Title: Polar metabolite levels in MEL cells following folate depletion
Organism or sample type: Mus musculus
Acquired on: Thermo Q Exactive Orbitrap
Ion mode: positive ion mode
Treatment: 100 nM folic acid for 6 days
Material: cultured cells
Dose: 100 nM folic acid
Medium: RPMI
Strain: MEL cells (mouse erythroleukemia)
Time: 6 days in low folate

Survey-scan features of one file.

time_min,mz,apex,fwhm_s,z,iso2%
13.23,405.970,6.1e4,13,-,-
13.25,257.153,1.1e5,22,-,-
13.27,779.244,1.1e5,19,-,-
13.30,477.063,1.5e5,11,-,-
13.30,247.093,1.2e5,52,-,-
13.30,659.747,1.1e5,31,-,-
13.30,857.168,1.0e5,18,-,-
13.30,272.112,6.6e4,55,-,-
13.32,714.809,7.6e5,45,-,-
13.32,779.336,2.3e5,46,-,-
13.32,952.520,6.7e4,31,-,-
13.32,952.743,6.3e4,12,-,-
13.33,499.987,6.2e4,16,-,-
13.37,659.824,1.4e5,16,-,-
13.37,659.901,1.3e5,25,-,-
13.37,713.222,5.4e4,10,-,-
13.40,714.475,4.8e5,39,2,-
13.40,779.700,4.1e5,46,-,-
13.40,779.974,1.9e5,12,-,-
13.40,933.226,5.5e4,6,-,-
13.40,952.855,5.4e4,7,-,-
13.42,715.059,2.7e5,42,-,-
13.42,857.769,8.1e4,25,-,-
13.45,659.671,8.8e4,22,-,-
13.45,660.055,7.7e4,7,-,-
13.47,714.892,6.3e5,43,-,-
13.47,779.609,4.9e5,40,-,-
13.47,779.791,3.3e5,45,-,-
13.47,779.882,1.9e5,40,-,-
13.47,290.123,1.7e5,70,-,-
13.47,709.805,9.9e4,9,-,-
13.47,952.298,6.5e4,9,3,-
13.50,779.427,4.6e5,33,-,-
13.50,715.143,1.5e5,24,-,-
13.50,857.670,1.2e5,34,-,-
13.50,835.414,1.0e5,7,-,-
13.50,142.948,7.6e4,107,-,-
13.52,779.518,4.6e5,42,-,-
13.52,714.392,2.3e5,33,-,-
13.52,857.468,2.0e5,34,-,-
13.52,857.268,1.4e5,43,-,-
13.55,255.097,3.7e5,36,-,-
13.55,714.308,1.2e5,12,-,-
13.55,793.343,1.1e5,6,-,-
13.55,186.124,5.8e4,25,-,-
13.60,933.523,1.5e5,16,-,-
13.60,933.287,1.5e5,9,-,-
13.60,991.679,1.1e5,6,-,-
13.60,991.867,9.6e4,10,-,-
13.60,881.551,8.3e4,7,-,-
13.62,835.204,1.9e5,7,-,-
13.65,857.569,1.8e5,16,-,-
13.65,991.554,1.7e5,6,-,-
13.65,793.545,1.7e5,7,-,-
13.65,149.013,7.9e4,60,-,-
13.65,217.191,7.7e4,181,-,-
13.65,216.631,5.5e4,15,-,-
13.67,991.742,1.4e5,22,-,-
13.70,146.980,5.5e5,257,-,-
13.70,835.309,1.4e5,13,-,-
13.70,933.404,1.3e5,19,-,-
13.70,991.616,1.3e5,13,-,-
13.70,140.126,1.1e5,334,-,-
13.70,991.490,1.1e5,7,-,-
13.70,779.244,9.4e4,12,-,-
13.70,881.604,8.3e4,9,-,-
13.70,539.993,8.5e4,16,1,-
13.72,218.186,5.5e5,61,-,-
13.72,881.658,2.2e5,9,-,-
13.72,933.464,2.1e5,19,-,-
13.72,128.071,2.1e5,25,-,-
13.72,933.345,1.9e5,7,-,-
13.72,933.582,1.7e5,15,-,-
13.72,171.185,1.0e5,52,-,-
13.72,129.102,9.8e4,22,-,-
13.72,835.415,9.3e4,9,-,-
13.72,234.077,8.8e4,114,-,-
13.72,991.930,8.0e4,18,-,-
13.72,659.980,7.4e4,7,-,-
13.72,857.168,6.3e4,10,-,-
13.72,358.201,6.2e4,20,-,-
13.72,233.915,5.3e4,31,-,-
13.74,154.124,2.3e5,18,-,-
13.74,835.257,2.1e5,10,-,-
13.74,835.153,1.7e5,10,-,-
13.74,793.596,1.5e5,6,-,-
13.74,881.547,1.3e5,7,-,-
13.74,191.077,1.0e5,21,-,-
13.74,199.091,7.6e4,18,-,-
13.74,177.109,6.0e4,18,-,-
13.77,84.081,1.7e5,19,-,-
13.77,212.212,1.6e5,260,-,-
13.77,169.094,9.0e4,19,-,-
13.77,933.758,7.4e4,7,-,-
13.77,154.130,6.0e4,12,-,-
13.79,991.555,9.5e4,13,-,-
13.79,933.641,9.4e4,9,-,-
13.79,145.985,5.9e4,43,-,-
13.82,991.679,1.4e5,7,-,-
13.82,835.364,1.1e5,9,-,-
